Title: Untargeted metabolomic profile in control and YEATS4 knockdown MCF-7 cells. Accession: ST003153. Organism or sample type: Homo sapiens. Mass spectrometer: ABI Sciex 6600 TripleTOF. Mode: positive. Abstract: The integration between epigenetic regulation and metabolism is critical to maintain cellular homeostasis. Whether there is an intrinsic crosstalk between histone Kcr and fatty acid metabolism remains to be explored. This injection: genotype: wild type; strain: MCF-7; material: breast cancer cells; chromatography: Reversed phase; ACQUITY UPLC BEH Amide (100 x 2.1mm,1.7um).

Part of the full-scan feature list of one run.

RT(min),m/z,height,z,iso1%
6.62,507.285,2.1e3,-,-
6.62,669.346,2.0e3,1,38
6.62,473.777,1.3e3,-,-
6.64,149.028,7.8e3,-,-
6.64,560.102,5.7e3,1,23
6.64,210.095,5.4e3,-,-
6.64,808.428,5.2e3,1,39
6.64,249.105,4.7e3,-,-
6.64,302.145,3.9e3,1,23
6.64,537.165,2.0e3,-,-
6.64,352.071,1.6e3,-,-
6.64,317.205,1.5e3,-,-
6.64,529.331,1.5e3,1,28
6.64,433.208,1.4e3,-,-
6.64,209.110,1.2e3,-,-
6.65,275.146,8.7e3,-,-
6.65,274.113,4.8e3,-,-
6.65,486.251,2.8e3,-,-
6.65,867.488,1.8e3,-,-
6.65,867.326,1.7e3,3,88
6.65,743.703,1.7e3,-,-
6.65,743.565,1.6e3,-,-
6.65,1015.212,1.3e3,3,107
6.65,404.717,1.2e3,2,57
6.66,361.186,9.8e3,-,-
6.66,205.092,8.1e3,-,-
6.66,250.997,4.5e3,-,-
6.66,470.280,2.0e3,1,26
6.66,248.169,2.0e3,-,-
6.66,666.159,1.9e3,1,26
6.66,187.077,1.4e3,-,-
6.66,514.283,1.3e3,-,-
6.67,385.186,1.0e4,1,18
6.67,244.174,4.6e3,-,-
6.67,375.129,4.4e3,-,-
6.69,474.276,6.1e3,1,30
6.69,328.123,2.2e3,-,-
6.69,359.170,2.0e3,-,-
6.69,693.337,1.6e3,-,-
6.69,409.150,1.6e3,-,-
6.70,396.156,5.9e3,-,-
6.70,1053.479,5.4e3,1,46
6.70,387.169,2.7e3,-,-
6.70,671.352,2.6e3,1,36
6.70,374.229,2.5e3,-,-
6.70,740.384,2.4e3,1,47
6.70,289.173,2.1e3,-,-
6.70,460.258,1.5e3,-,-
6.71,132.070,6.2e3,-,-
6.71,338.079,4.3e3,-,-
6.71,304.072,4.0e3,-,-
6.71,403.209,3.0e3,-,-
6.71,292.114,2.5e3,-,-
6.71,495.121,2.4e3,-,-
6.71,578.327,2.3e3,-,-
6.71,442.166,1.9e3,-,-
6.71,550.149,1.8e3,-,-
6.71,321.100,1.5e3,-,-
6.73,344.081,1.3e4,-,-
6.73,391.199,5.3e3,-,-
6.73,112.054,5.1e3,-,-
6.73,272.098,3.2e3,-,-
6.73,362.096,2.4e3,-,-
6.73,408.125,1.8e3,-,-
6.73,336.102,1.5e3,-,-
6.73,113.003,1.4e3,-,-
6.73,264.118,1.4e3,-,-
6.73,136.926,1.4e3,-,-
6.74,370.067,9.4e3,-,-
6.74,521.122,8.4e3,1,24
6.74,289.060,4.8e3,-,-
6.74,452.062,4.5e3,-,-
6.74,468.114,3.1e3,1,21
6.74,587.143,3.1e3,-,-
6.74,252.117,2.6e3,-,-
6.74,857.487,2.6e3,1,34
6.74,556.297,1.8e3,2,66
6.74,418.221,1.7e3,-,-
6.74,504.046,1.6e3,-,-
6.74,492.213,1.6e3,-,-
6.74,439.236,1.5e3,-,-
6.74,243.053,1.3e3,-,-
6.74,410.008,1.2e3,-,-
6.75,470.162,5.8e3,1,26
6.75,695.162,5.8e3,1,23
6.75,431.090,3.4e3,-,-
6.75,977.179,3.1e3,-,-
6.75,347.582,2.8e3,-,-
6.75,347.024,2.7e3,-,-
6.75,652.079,2.3e3,-,-
6.75,323.114,2.2e3,-,-
6.75,386.036,2.1e3,-,-
6.75,425.220,1.9e3,-,-
6.75,542.089,1.6e3,-,-
6.75,744.033,1.5e3,-,-
6.75,536.185,1.3e3,-,-
6.76,282.128,5.3e3,-,-
6.76,433.221,5.3e3,1,20
6.76,694.156,4.1e3,-,-
6.76,458.243,3.6e3,-,-
